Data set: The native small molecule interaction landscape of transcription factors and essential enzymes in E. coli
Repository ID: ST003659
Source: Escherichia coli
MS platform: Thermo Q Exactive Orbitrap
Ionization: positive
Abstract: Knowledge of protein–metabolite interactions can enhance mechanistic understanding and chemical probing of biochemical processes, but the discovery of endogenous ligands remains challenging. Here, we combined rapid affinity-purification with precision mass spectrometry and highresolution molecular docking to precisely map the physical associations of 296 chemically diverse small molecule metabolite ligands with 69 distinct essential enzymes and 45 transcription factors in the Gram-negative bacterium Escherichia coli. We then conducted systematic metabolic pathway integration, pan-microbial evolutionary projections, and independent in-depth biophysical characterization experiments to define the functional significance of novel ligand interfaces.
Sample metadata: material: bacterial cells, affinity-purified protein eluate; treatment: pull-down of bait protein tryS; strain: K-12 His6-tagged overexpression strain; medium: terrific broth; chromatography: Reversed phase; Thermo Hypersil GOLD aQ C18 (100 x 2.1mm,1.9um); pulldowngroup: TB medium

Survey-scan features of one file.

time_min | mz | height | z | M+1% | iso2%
7.08 | 155.154 | 1.5e5 | - | - | -
7.10 | 397.137 | 9.9e4 | - | - | -
7.12 | 1067.353 | 1.5e5 | - | - | -
7.12 | 381.127 | 9.4e4 | - | - | -
7.15 | 343.294 | 1.4e6 | 1 | 11 | -
7.15 | 460.409 | 7.4e5 | - | - | -
7.15 | 444.415 | 5.0e5 | - | - | -
7.17 | 118.156 | 6.3e5 | - | - | -
7.17 | 235.335 | 3.5e5 | - | - | -
7.17 | 877.776 | 1.4e5 | - | - | -
7.17 | 117.986 | 9.6e4 | - | - | -
7.19 | 468.331 | 1.4e5 | - | - | -
7.19 | 258.216 | 1.1e5 | - | - | -
7.21 | 118.088 | 6.2e5 | - | - | -
7.21 | 513.407 | 1.6e5 | - | - | -
7.21 | 118.153 | 1.2e5 | - | - | -
7.21 | 1067.412 | 1.0e5 | - | - | -
7.23 | 235.139 | 2.9e5 | - | - | -
7.23 | 362.133 | 9.5e4 | - | - | -
7.25 | 501.407 | 8.0e6 | 1 | 31 | 7
7.27 | 469.403 | 2.1e8 | 1 | 27 | 3
7.27 | 485.397 | 4.8e7 | 1 | 26 | 3
7.27 | 501.392 | 1.6e7 | 1 | 25 | 4
7.27 | 517.402 | 2.3e6 | 1 | 31 | -
7.27 | 533.397 | 7.7e5 | 1 | 34 | -
7.27 | 523.374 | 6.0e5 | 1 | 35 | -
7.27 | 390.264 | 5.8e5 | - | - | -
7.27 | 574.263 | 5.7e5 | - | - | -
7.27 | 441.370 | 3.7e5 | - | - | -
7.27 | 406.259 | 3.3e5 | - | - | -
7.27 | 475.614 | 1.7e5 | - | - | -
7.27 | 118.020 | 1.2e5 | - | - | -
7.29 | 545.356 | 1.6e5 | - | - | -
7.31 | 118.158 | 4.5e5 | - | - | -
7.33 | 488.299 | 3.6e6 | 1 | 30 | -
7.33 | 409.161 | 1.6e6 | 1 | 24 | -
7.33 | 526.276 | 1.6e6 | 1 | 32 | -
7.33 | 504.294 | 5.4e5 | - | - | -
7.33 | 710.459 | 1.5e5 | - | - | -
7.33 | 118.259 | 9.1e4 | - | - | -
7.35 | 525.428 | 1.1e6 | - | - | -
7.35 | 460.268 | 3.7e5 | - | - | -
7.35 | 527.423 | 1.9e5 | - | - | -
7.35 | 798.510 | 1.3e5 | - | - | -
7.35 | 265.362 | 1.1e5 | - | - | -
7.39 | 515.423 | 1.5e7 | 1 | 30 | 5
7.39 | 547.413 | 1.7e6 | 1 | 34 | -
7.39 | 569.394 | 3.0e5 | 1 | 44 | -
7.39 | 644.472 | 2.0e5 | - | - | -
7.39 | 255.218 | 1.2e5 | - | - | -
7.41 | 531.418 | 3.4e6 | 1 | 39 | -
7.41 | 483.418 | 4.2e5 | - | - | -
7.41 | 117.986 | 1.3e5 | - | - | -
7.43 | 513.428 | 8.8e5 | 1 | 36 | -
7.43 | 319.167 | 2.9e5 | - | - | -
7.45 | 118.088 | 7.1e5 | - | - | -
7.47 | 365.133 | 1.4e5 | - | - | -
7.47 | 141.102 | 1.4e5 | - | - | -
7.48 | 235.142 | 5.4e5 | - | - | -
7.48 | 238.245 | 3.2e5 | - | - | -
7.48 | 541.438 | 2.3e5 | - | - | -
7.48 | 353.207 | 2.0e5 | - | - | -
7.48 | 118.096 | 1.8e5 | - | - | -
7.48 | 265.133 | 1.2e5 | - | - | -
7.48 | 293.243 | 1.1e5 | - | - | -
7.50 | 557.454 | 4.4e5 | - | - | -
7.50 | 118.082 | 9.0e4 | - | - | -
7.52 | 477.379 | 1.1e6 | - | - | -
7.52 | 583.410 | 9.6e5 | 1 | 32 | -
7.52 | 548.433 | 2.7e5 | - | - | -
7.52 | 877.816 | 9.9e4 | - | - | -
7.54 | 488.313 | 2.6e6 | 1 | 33 | -
7.54 | 504.307 | 6.4e5 | - | - | -
7.54 | 450.300 | 2.6e5 | - | - | -
7.56 | 529.439 | 7.0e7 | 1 | 34 | 5
7.56 | 545.433 | 1.9e7 | 1 | 35 | 4
7.56 | 561.428 | 1.1e7 | 1 | 32 | 5
7.56 | 497.433 | 3.5e6 | 1 | 28 | -
7.56 | 513.428 | 1.2e6 | - | - | -
7.56 | 371.326 | 4.3e5 | - | - | -
7.56 | 488.441 | 4.2e5 | - | - | -
7.56 | 472.446 | 2.3e5 | - | - | -
7.56 | 466.295 | 1.8e5 | - | - | -
7.56 | 564.429 | 1.7e5 | - | - | -
7.56 | 503.401 | 1.3e5 | - | - | -
7.56 | 121.130 | 1.0e5 | - | - | -
7.58 | 118.161 | 9.2e4 | - | - | -
7.60 | 516.331 | 8.1e6 | 1 | 35 | 6
7.60 | 532.326 | 1.8e6 | 1 | 49 | -
7.60 | 554.307 | 1.2e6 | 1 | 38 | -
7.60 | 437.192 | 1.1e6 | 1 | 29 | -
7.62 | 689.533 | 1.2e6 | - | - | -
7.62 | 118.156 | 8.9e5 | - | - | -
7.62 | 235.139 | 3.9e5 | - | - | -
7.62 | 258.216 | 1.4e5 | - | - | -
7.62 | 141.102 | 1.3e5 | - | - | -
7.62 | 265.361 | 1.2e5 | - | - | -
7.62 | 405.277 | 1.2e5 | - | - | -
7.64 | 734.562 | 3.7e5 | - | - | -
7.64 | 203.244 | 1.1e5 | - | - | -
7.64 | 518.311 | 1.1e5 | - | - | -
7.64 | 363.131 | 1.0e5 | - | - | -
7.64 | 249.253 | 9.6e4 | - | - | -
7.66 | 543.454 | 1.4e7 | 1 | 33 | 5
7.66 | 777.585 | 5.6e5 | - | - | -
7.66 | 292.180 | 1.8e5 | - | - | -
7.68 | 559.449 | 4.0e6 | 1 | 36 | 5
7.68 | 575.444 | 2.9e6 | 1 | 35 | -
7.68 | 821.610 | 3.3e5 | - | - | -
7.68 | 597.425 | 2.9e5 | - | - | -
7.68 | 526.277 | 1.2e5 | - | - | -
7.72 | 118.089 | 7.5e5 | - | - | -
7.72 | 235.143 | 3.9e5 | - | - | -
7.72 | 511.449 | 3.3e5 | - | - | -
7.72 | 319.190 | 2.6e5 | - | - | -
7.72 | 390.285 | 1.1e5 | - | - | -
7.74 | 541.460 | 4.1e6 | 1 | 30 | -
7.74 | 557.454 | 1.1e6 | - | - | -
7.74 | 573.449 | 7.8e5 | - | - | -
7.76 | 333.204 | 1.3e5 | - | - | -
7.76 | 425.376 | 1.1e5 | - | - | -
7.80 | 503.400 | 1.5e5 | - | - | -
7.80 | 118.020 | 1.2e5 | - | - | -
7.80 | 293.242 | 1.2e5 | - | - | -
7.80 | 118.225 | 1.2e5 | - | - | -
7.80 | 121.130 | 1.1e5 | - | - | -
7.82 | 242.283 | 1.2e7 | 1 | 18 | -
7.82 | 257.219 | 5.7e6 | 1 | 14 | -
7.82 | 677.536 | 1.5e6 | 1 | 50 | -
7.82 | 693.531 | 9.9e5 | 1 | 51 | -
7.82 | 709.526 | 9.8e5 | 1 | 54 | -
7.84 | 585.485 | 3.3e6 | 1 | 29 | -
7.84 | 617.475 | 1.0e6 | - | - | -
7.84 | 601.480 | 9.0e5 | 1 | 25 | -
7.84 | 118.156 | 8.5e5 | - | - | -
7.84 | 279.263 | 3.9e5 | - | - | -
7.84 | 329.246 | 1.3e5 | - | - | -
7.84 | 1377.016 | 1.1e5 | - | - | -
7.88 | 525.465 | 7.8e5 | - | - | -
7.90 | 629.512 | 1.3e6 | - | - | -
7.90 | 661.502 | 4.2e5 | - | - | -
7.90 | 292.274 | 2.4e5 | - | - | -
7.90 | 164.143 | 1.0e5 | - | - | -
7.94 | 717.564 | 4.0e5 | - | - | -
7.98 | 258.217 | 9.5e4 | - | - | -
8.02 | 199.216 | 1.2e5 | - | - | -
8.04 | 155.154 | 1.2e5 | - | - | -
8.08 | 118.088 | 8.5e5 | - | - | -
8.10 | 232.086 | 2.5e5 | - | - | -
8.12 | 642.399 | 5.1e5 | - | - | -
8.16 | 333.205 | 1.9e5 | - | - | -
8.16 | 199.216 | 1.5e5 | - | - | -
8.16 | 118.225 | 1.3e5 | - | - | -
8.20 | 118.020 | 1.4e5 | - | - | -
8.22 | 182.190 | 1.2e5 | - | - | -
8.24 | 625.553 | 1.7e5 | - | - | -
8.26 | 242.284 | 5.3e7 | 1 | 17 | 1
8.26 | 118.089 | 8.9e5 | - | - | -
8.26 | 584.471 | 3.6e5 | - | - | -
8.26 | 142.158 | 3.1e5 | - | - | -
8.26 | 487.392 | 2.2e5 | - | - | -
8.26 | 504.390 | 1.2e5 | - | - | -
8.28 | 500.370 | 9.7e5 | - | - | -
8.28 | 568.477 | 4.0e5 | - | - | -
8.28 | 540.446 | 2.3e5 | - | - | -
8.28 | 155.154 | 1.3e5 | - | - | -
8.30 | 118.157 | 8.9e5 | - | - | -
8.30 | 792.581 | 3.6e5 | 1 | 54 | -
8.32 | 704.529 | 6.4e5 | 1 | 57 | -
8.32 | 748.555 | 5.5e5 | - | - | -
8.32 | 720.523 | 2.4e5 | - | - | -
8.34 | 660.503 | 5.2e5 | - | - | -
8.34 | 120.132 | 1.0e5 | - | - | -
8.36 | 487.405 | 2.5e5 | - | - | -
8.36 | 632.472 | 2.3e5 | - | - | -
8.36 | 518.406 | 1.6e5 | - | - | -
8.38 | 1353.919 | 5.8e5 | 1 | 59 | -
8.38 | 1324.858 | 4.2e5 | 1 | 74 | -
8.40 | 1000.682 | 4.5e6 | 1 | 50 | 12
8.40 | 1044.708 | 3.9e6 | 1 | 69 | 19
8.40 | 956.656 | 3.8e6 | 1 | 65 | 19
8.40 | 1088.735 | 3.4e6 | 1 | 64 | -
8.40 | 912.630 | 3.1e6 | 1 | 48 | 17
8.40 | 1132.761 | 2.7e6 | - | - | -
8.40 | 1016.677 | 2.4e6 | 1 | 58 | 12
8.40 | 1176.787 | 2.1e6 | - | - | -
8.40 | 1104.729 | 2.1e6 | 1 | 73 | 21
8.40 | 1060.703 | 2.0e6 | 1 | 69 | 22
8.40 | 868.604 | 1.9e6 | 1 | 46 | -
8.40 | 972.651 | 1.8e6 | 1 | 60 | 18
8.40 | 1148.755 | 1.7e6 | 1 | 57 | 21
8.40 | 928.625 | 1.5e6 | 1 | 58 | -
8.40 | 1220.813 | 1.4e6 | - | - | -
8.40 | 1192.781 | 1.2e6 | 1 | 67 | 24
8.40 | 1264.840 | 1.1e6 | - | - | -
8.40 | 1265.863 | 1.0e6 | 1 | 75 | 33
8.40 | 1236.807 | 9.4e5 | 1 | 63 | 28
8.40 | 1221.837 | 9.1e5 | 1 | 90 | -
8.40 | 1309.893 | 8.1e5 | 1 | 83 | -
8.40 | 884.599 | 7.8e5 | - | - | -
8.40 | 1178.822 | 6.9e5 | 1 | 51 | -
8.40 | 1280.833 | 6.5e5 | 1 | 55 | -
8.40 | 824.578 | 6.3e5 | - | - | -
8.40 | 1308.866 | 5.5e5 | - | - | -
8.40 | 298.346 | 5.3e5 | - | - | -
8.40 | 765.576 | 4.1e5 | - | - | -
8.40 | 1398.951 | 3.3e5 | - | - | -
8.40 | 840.574 | 2.6e5 | - | - | -
8.42 | 1134.798 | 6.0e5 | - | - | -
8.42 | 405.277 | 2.1e5 | - | - | -
8.44 | 1090.768 | 3.5e5 | - | - | -
8.44 | 938.674 | 2.9e5 | - | - | -
8.44 | 105.138 | 1.7e5 | - | - | -
8.46 | 850.623 | 1.6e6 | 1 | 66 | -
8.46 | 866.618 | 1.2e6 | 1 | 43 | -
8.46 | 894.649 | 8.4e5 | - | - | -
8.46 | 910.644 | 3.7e5 | - | - | -
8.46 | 926.645 | 3.0e5 | - | - | -
8.46 | 954.670 | 2.9e5 | - | - | -
8.48 | 806.597 | 3.4e6 | 1 | 36 | -
8.48 | 822.592 | 2.0e6 | 1 | 58 | 20
8.48 | 1058.723 | 4.4e5 | - | - | -
8.48 | 970.672 | 3.8e5 | - | - | -
8.48 | 1014.697 | 3.8e5 | - | - | -
8.48 | 1118.745 | 3.3e5 | - | - | -
8.48 | 1147.807 | 2.9e5 | - | - | -
8.50 | 762.571 | 5.3e6 | 1 | 48 | 20
8.50 | 778.565 | 3.5e6 | 1 | 41 | 19
8.50 | 118.155 | 9.7e5 | - | - | -
8.50 | 235.330 | 6.8e5 | - | - | -
8.50 | 727.458 | 4.1e5 | - | - | -
8.50 | 285.172 | 3.5e5 | - | - | -
8.51 | 718.545 | 7.9e6 | 1 | 43 | 11
8.51 | 734.539 | 4.5e6 | 1 | 42 | 11
8.51 | 704.529 | 6.4e5 | 1 | 38 | -
8.51 | 683.433 | 5.4e5 | 1 | 61 | -
8.51 | 833.636 | 3.2e5 | - | - | -
8.53 | 674.518 | 8.9e6 | 1 | 35 | 12
8.53 | 690.513 | 5.8e6 | 1 | 40 | 8
8.53 | 595.380 | 1.0e6 | - | - | -
8.53 | 611.355 | 9.7e5 | - | - | -
8.53 | 660.503 | 9.3e5 | - | - | -
8.53 | 639.407 | 8.1e5 | - | - | -
8.53 | 655.380 | 7.1e5 | - | - | -
8.53 | 567.328 | 5.8e5 | - | - | -
8.53 | 241.230 | 3.2e5 | - | - | -
8.55 | 630.492 | 6.1e6 | 1 | 38 | 10
8.55 | 646.487 | 4.6e6 | 1 | 39 | -
8.55 | 602.461 | 2.0e6 | 1 | 34 | -
8.55 | 551.354 | 8.7e5 | - | - | -
8.55 | 616.477 | 8.7e5 | - | - | -
8.55 | 223.254 | 8.6e5 | - | - | -
8.55 | 572.451 | 6.6e5 | - | - | -
8.57 | 586.466 | 2.0e6 | 1 | 39 | -
8.57 | 558.435 | 8.4e5 | - | - | -
8.57 | 507.328 | 4.1e5 | - | - | -
8.59 | 141.102 | 4.3e5 | - | - | -
8.59 | 1377.092 | 1.6e5 | - | - | -
8.61 | 301.214 | 1.0e6 | - | - | -
8.61 | 317.210 | 9.5e5 | - | - | -
8.61 | 950.750 | 2.9e5 | - | - | -
8.63 | 117.986 | 3.4e5 | - | - | -
8.65 | 118.158 | 1.1e6 | - | - | -
8.65 | 118.093 | 2.8e5 | - | - | -
8.65 | 487.405 | 2.6e5 | - | - | -
8.67 | 285.289 | 2.9e6 | 1 | 19 | -
8.67 | 791.625 | 1.1e6 | 1 | 67 | -
8.67 | 235.138 | 8.5e5 | - | - | -
8.67 | 925.738 | 6.9e5 | 1 | 30 | -
8.67 | 817.642 | 2.9e5 | - | - | -
8.67 | 776.586 | 2.4e5 | - | - | -
8.67 | 896.703 | 2.4e5 | - | - | -
8.69 | 118.156 | 2.1e6 | - | - | -
8.69 | 235.334 | 1.5e6 | - | - | -
8.69 | 118.087 | 1.2e6 | - | - | -
8.69 | 333.204 | 5.0e5 | - | - | -
8.69 | 688.533 | 3.7e5 | - | - | -
8.69 | 732.560 | 3.5e5 | - | - | -
8.69 | 748.555 | 3.4e5 | - | - | -
8.69 | 164.143 | 3.2e5 | - | - | -
8.71 | 152.070 | 9.0e5 | - | - | -
8.71 | 238.246 | 7.7e5 | - | - | -
8.71 | 808.623 | 6.3e5 | - | - | -
8.71 | 283.173 | 4.9e5 | - | - | -
8.71 | 269.186 | 4.4e5 | - | - | -
8.71 | 518.311 | 2.8e5 | - | - | -
8.71 | 166.086 | 2.7e5 | - | - | -
8.73 | 924.735 | 1.1e6 | - | - | -
8.73 | 258.217 | 3.3e5 | - | - | -
8.77 | 118.089 | 1.6e6 | - | - | -
8.77 | 235.143 | 1.1e6 | - | - | -
8.84 | 118.020 | 3.5e5 | - | - | -
8.86 | 738.424 | 2.1e7 | 1 | 44 | 10
8.86 | 754.419 | 2.0e7 | 1 | 45 | 10
8.86 | 807.621 | 1.3e6 | - | - | -
8.86 | 258.217 | 3.2e5 | - | - | -
8.86 | 421.272 | 2.3e5 | - | - | -
8.88 | 118.088 | 2.0e6 | - | - | -
8.88 | 118.150 | 4.1e5 | - | - | -
8.90 | 235.141 | 1.5e6 | - | - | -
8.90 | 632.393 | 7.5e5 | - | - | -
8.90 | 156.078 | 4.8e5 | - | - | -
8.92 | 405.277 | 3.8e5 | - | - | -
8.94 | 121.130 | 2.3e5 | - | - | -
8.96 | 235.331 | 1.3e6 | - | - | -
9.00 | 118.090 | 1.3e6 | - | - | -
9.00 | 240.222 | 2.7e5 | - | - | -
9.04 | 238.246 | 5.3e5 | - | - | -
9.06 | 544.458 | 2.2e5 | - | - | -
9.09 | 576.447 | 6.8e5 | - | - | -
9.11 | 118.157 | 2.1e6 | - | - | -
9.11 | 504.391 | 3.0e5 | - | - | -
9.13 | 632.526 | 4.5e5 | - | - | -
9.19 | 546.436 | 3.8e5 | - | - | -
9.19 | 118.259 | 3.4e5 | - | - | -
9.21 | 140.104 | 1.8e6 | - | - | -
9.25 | 118.020 | 3.5e5 | - | - | -
9.25 | 471.410 | 2.7e5 | - | - | -
9.25 | 1377.092 | 2.3e5 | - | - | -
9.25 | 181.105 | 2.2e5 | - | - | -
9.29 | 118.157 | 1.9e6 | - | - | -
9.29 | 172.132 | 2.2e5 | - | - | -
9.31 | 118.156 | 1.7e6 | - | - | -
9.33 | 117.987 | 2.6e5 | - | - | -
9.36 | 118.088 | 1.7e6 | - | - | -
9.36 | 128.143 | 4.0e5 | - | - | -
9.36 | 121.130 | 2.7e5 | - | - | -
9.38 | 156.078 | 2.4e6 | - | - | -
9.38 | 235.337 | 9.3e5 | - | - | -
9.38 | 155.154 | 2.9e5 | - | - | -
9.38 | 118.093 | 2.8e5 | - | - | -
9.40 | 140.104 | 2.1e6 | - | - | -
9.42 | 487.405 | 2.9e5 | - | - | -
9.42 | 502.413 | 2.0e5 | - | - | -
9.44 | 504.391 | 1.9e5 | - | - | -
9.46 | 118.020 | 2.3e5 | - | - | -
9.48 | 121.130 | 2.7e5 | - | - | -
9.50 | 238.245 | 6.7e5 | - | - | -
9.56 | 243.286 | 2.0e6 | - | - | -
9.56 | 178.158 | 6.8e5 | - | - | -
9.56 | 164.143 | 3.8e5 | - | - | -
9.56 | 166.086 | 3.0e5 | - | - | -
9.56 | 560.452 | 2.5e5 | - | - | -
9.58 | 156.078 | 1.3e6 | - | - | -
9.58 | 118.080 | 2.3e5 | - | - | -
9.73 | 313.320 | 1.1e6 | - | - | -
9.77 | 118.087 | 1.2e6 | - | - | -
9.77 | 317.210 | 2.0e5 | - | - | -
9.87 | 120.132 | 2.1e5 | - | - | -
